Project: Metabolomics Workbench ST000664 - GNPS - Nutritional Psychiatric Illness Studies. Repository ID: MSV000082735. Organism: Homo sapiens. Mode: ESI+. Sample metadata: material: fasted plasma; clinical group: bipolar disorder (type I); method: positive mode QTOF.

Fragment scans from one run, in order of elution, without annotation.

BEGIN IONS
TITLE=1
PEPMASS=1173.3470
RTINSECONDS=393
780.554 100
1173.344 96
758.565 85
806.565 46
782.566 46
808.582 46
784.583 40
804.548 31
830.564 28
746.567 21
781.544 21
184.074 16
785.583 14
759.570 13
807.568 13
721.478 8
805.556 8
783.573 6
796.618 5
722.487 5
796.569 4
768.602 4
809.600 3
770.578 3
806.624 3
747.492 3
760.581 3
745.486 3
785.622 3
756.146 2
979.620 2
829.559 2
783.609 2
597.478 2
719.593 2
END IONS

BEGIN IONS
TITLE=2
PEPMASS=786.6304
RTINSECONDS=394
184.073 100
185.077 45
186.078 19
784.065 8
125.000 4
END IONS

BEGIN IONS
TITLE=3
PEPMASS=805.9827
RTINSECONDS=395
785.587 100
784.584 80
184.074 72
786.592 25
747.574 16
747.490 14
623.501 11
759.571 6
185.077 4
758.569 4
622.488 3
601.521 3
780.559 3
746.477 2
END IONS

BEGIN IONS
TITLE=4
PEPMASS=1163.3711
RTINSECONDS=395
784.582 100
758.566 61
759.565 14
785.587 11
184.073 9
783.576 5
782.565 5
808.583 3
809.577 3
760.569 3
END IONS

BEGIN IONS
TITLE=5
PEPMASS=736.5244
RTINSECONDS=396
736.524 100
184.072 34
376.260 18
361.272 17
595.501 17
731.617 10
185.075 7
359.264 6
387.282 6
595.517 6
378.278 5
186.078 4
278.294 4
701.390 3
350.243 3
530.522 3
579.530 2
67.057 1
124.999 1
END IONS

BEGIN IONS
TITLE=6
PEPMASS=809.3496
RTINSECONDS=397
184.074 100
185.077 20
806.992 5
125.000 4
END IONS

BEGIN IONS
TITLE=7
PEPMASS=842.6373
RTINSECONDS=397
784.584 100
842.638 14
184.074 12
END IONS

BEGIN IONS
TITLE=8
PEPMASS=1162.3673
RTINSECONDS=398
758.567 100
784.583 80
782.563 37
808.580 35
731.608 33
1162.373 32
785.586 28
780.551 28
732.611 27
184.073 24
806.564 22
759.572 19
807.575 17
754.589 12
781.547 11
755.596 9
753.594 8
733.608 8
760.582 8
786.588 7
783.571 5
781.574 4
746.581 4
766.569 4
753.566 4
787.591 3
695.513 3
756.586 3
809.565 3
782.599 2
747.548 2
598.493 2
772.608 2
END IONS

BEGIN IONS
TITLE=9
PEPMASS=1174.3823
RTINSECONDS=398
784.583 100
806.568 85
758.568 49
780.551 40
746.570 16
782.573 16
808.580 15
785.581 14
184.074 13
772.585 12
807.567 12
781.557 10
759.567 8
732.605 7
731.604 6
623.497 5
783.571 5
786.583 4
755.602 4
754.585 4
753.600 4
733.612 3
804.546 3
754.608 3
1165.891 2
785.550 2
830.562 2
809.576 2
END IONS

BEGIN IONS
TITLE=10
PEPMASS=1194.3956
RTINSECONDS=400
784.581 100
785.585 82
786.589 25
184.074 8
808.586 5
811.601 4
758.567 4
806.571 3
810.598 3
759.566 3
809.583 2
760.568 2
796.581 2
END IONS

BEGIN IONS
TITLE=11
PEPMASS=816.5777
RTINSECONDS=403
758.568 100
184.073 19
END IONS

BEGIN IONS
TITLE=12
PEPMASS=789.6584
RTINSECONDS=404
731.606 100
184.074 38
730.486 26
772.579 5
606.491 5
784.583 5
186.078 2
END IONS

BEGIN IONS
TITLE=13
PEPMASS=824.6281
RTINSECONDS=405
766.573 100
184.073 16
END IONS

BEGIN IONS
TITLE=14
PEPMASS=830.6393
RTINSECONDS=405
772.585 100
184.073 12
771.493 8
647.500 7
END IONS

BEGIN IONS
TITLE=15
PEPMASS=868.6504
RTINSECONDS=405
810.599 100
868.649 17
184.074 10
END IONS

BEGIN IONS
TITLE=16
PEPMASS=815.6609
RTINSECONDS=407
815.661 100
757.619 79
184.073 38
756.500 23
632.507 5
810.589 4
755.495 3
630.551 2
185.076 2
186.079 2
810.621 2
END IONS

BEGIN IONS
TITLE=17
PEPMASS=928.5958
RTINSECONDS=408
734.568 100
928.597 26
184.073 11
END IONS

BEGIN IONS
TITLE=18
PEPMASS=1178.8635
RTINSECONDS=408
768.590 100
794.603 77
1178.851 74
769.591 63
760.582 59
761.589 46
795.611 35
784.585 27
184.073 25
811.602 23
785.585 21
744.585 21
810.599 20
762.604 17
790.565 17
782.566 16
770.594 15
792.577 12
745.595 11
793.585 10
758.565 9
786.599 9
835.612 8
806.562 8
796.615 6
836.627 6
818.591 6
742.580 6
796.586 6
819.604 6
793.615 5
734.573 5
773.583 5
772.591 5
743.581 5
812.618 5
END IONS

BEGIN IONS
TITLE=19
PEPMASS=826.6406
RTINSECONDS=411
768.587 100
826.637 15
184.073 14
END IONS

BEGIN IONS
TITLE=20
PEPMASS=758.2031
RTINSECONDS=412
184.074 100
185.076 3
125.000 2
END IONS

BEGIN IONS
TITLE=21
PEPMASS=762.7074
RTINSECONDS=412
184.073 100
185.076 57
186.078 30
760.143 12
125.000 6
86.098 3
END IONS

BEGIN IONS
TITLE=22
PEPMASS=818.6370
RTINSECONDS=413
760.584 100
184.074 18
END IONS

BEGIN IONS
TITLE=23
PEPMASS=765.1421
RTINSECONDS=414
184.073 100
186.077 54
185.077 51
580.533 35
579.532 26
761.583 18
187.084 11
760.579 10
744.582 6
624.516 6
188.084 6
125.002 5
760.554 5
734.563 4
705.470 4
86.097 4
735.550 4
762.585 3
END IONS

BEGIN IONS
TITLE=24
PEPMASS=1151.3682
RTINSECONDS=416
782.567 100
760.583 94
1151.360 38
761.590 14
184.073 9
783.571 9
723.491 5
599.499 3
762.587 2
744.592 2
758.571 2
780.541 2
END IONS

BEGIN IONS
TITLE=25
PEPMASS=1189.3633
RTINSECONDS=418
810.597 100
1189.377 70
832.584 65
808.582 54
786.603 54
782.570 51
760.581 51
811.603 25
758.564 19
184.073 18
761.593 14
787.601 13
771.604 11
834.599 11
783.568 8
809.581 6
770.598 6
762.587 6
770.616 5
795.601 4
807.553 4
780.601 4
809.622 4
806.554 4
773.607 4
772.580 4
599.500 3
833.593 3
835.592 3
784.582 3
749.494 3
831.638 3
806.578 3
787.639 3
504.343 2
723.506 2
END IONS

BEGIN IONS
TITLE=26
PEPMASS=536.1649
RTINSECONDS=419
536.164 100
281.051 84
503.106 35
519.139 26
415.037 24
326.966 15
299.061 12
341.018 11
147.066 10
221.085 7
149.044 5
265.020 4
223.064 2
207.032 2
344.973 2
73.048 2
297.084 2
END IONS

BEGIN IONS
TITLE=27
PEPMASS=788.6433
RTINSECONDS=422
184.073 100
185.076 53
186.078 26
786.074 13
125.000 6
86.098 3
786.596 2
END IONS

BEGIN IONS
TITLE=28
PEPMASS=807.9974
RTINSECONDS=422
787.603 100
786.600 87
184.073 54
788.604 33
185.076 6
749.507 5
625.513 3
END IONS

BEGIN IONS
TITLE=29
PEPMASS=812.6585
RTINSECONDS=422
184.073 100
185.076 42
186.078 17
809.992 10
125.000 4
END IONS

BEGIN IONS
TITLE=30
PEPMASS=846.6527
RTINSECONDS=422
788.605 100
846.643 40
787.600 15
184.073 14
185.075 3
END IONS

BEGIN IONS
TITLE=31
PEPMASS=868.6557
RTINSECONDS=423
810.597 100
868.651 16
184.073 11
END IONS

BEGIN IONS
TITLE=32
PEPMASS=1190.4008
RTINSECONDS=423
808.581 100
786.599 93
810.597 19
787.601 15
809.585 10
760.576 10
184.072 8
749.507 8
811.596 6
774.593 4
834.594 4
782.570 4
788.606 4
784.588 4
625.524 3
833.589 3
783.571 3
761.594 2
END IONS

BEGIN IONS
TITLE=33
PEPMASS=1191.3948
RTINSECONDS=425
786.599 100
810.598 50
787.598 18
808.577 17
809.582 13
1191.389 11
184.073 8
811.603 5
788.605 4
END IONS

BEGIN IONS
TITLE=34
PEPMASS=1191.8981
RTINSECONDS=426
786.600 100
787.603 54
810.598 53
811.604 27
809.587 10
184.074 9
1191.883 8
808.580 7
788.610 6
760.587 2
END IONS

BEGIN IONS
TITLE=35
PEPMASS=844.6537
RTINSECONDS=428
786.598 100
844.650 15
184.075 11
END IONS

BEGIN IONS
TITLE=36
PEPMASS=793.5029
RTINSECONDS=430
184.073 100
652.539 87
786.598 57
734.532 43
782.574 39
787.600 34
735.574 33
758.567 26
783.581 23
759.574 18
610.552 13
185.075 10
604.538 7
760.576 5
651.545 5
608.559 4
733.535 4
END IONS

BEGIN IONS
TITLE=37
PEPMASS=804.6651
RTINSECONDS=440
746.604 100
804.656 17
184.073 15
END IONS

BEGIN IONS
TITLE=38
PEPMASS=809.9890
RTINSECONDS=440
184.073 100
750.513 10
626.515 7
807.626 4
750.568 3
786.610 3
788.614 3
125.000 3
626.571 2
787.598 2
604.535 2
785.646 2
185.077 2
END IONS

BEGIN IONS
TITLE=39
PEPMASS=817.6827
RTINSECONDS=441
759.636 100
817.676 61
184.073 34
759.565 9
758.520 4
END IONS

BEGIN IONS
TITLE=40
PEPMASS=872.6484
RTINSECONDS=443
872.651 100
814.621 62
184.074 17
813.623 8
185.078 1
END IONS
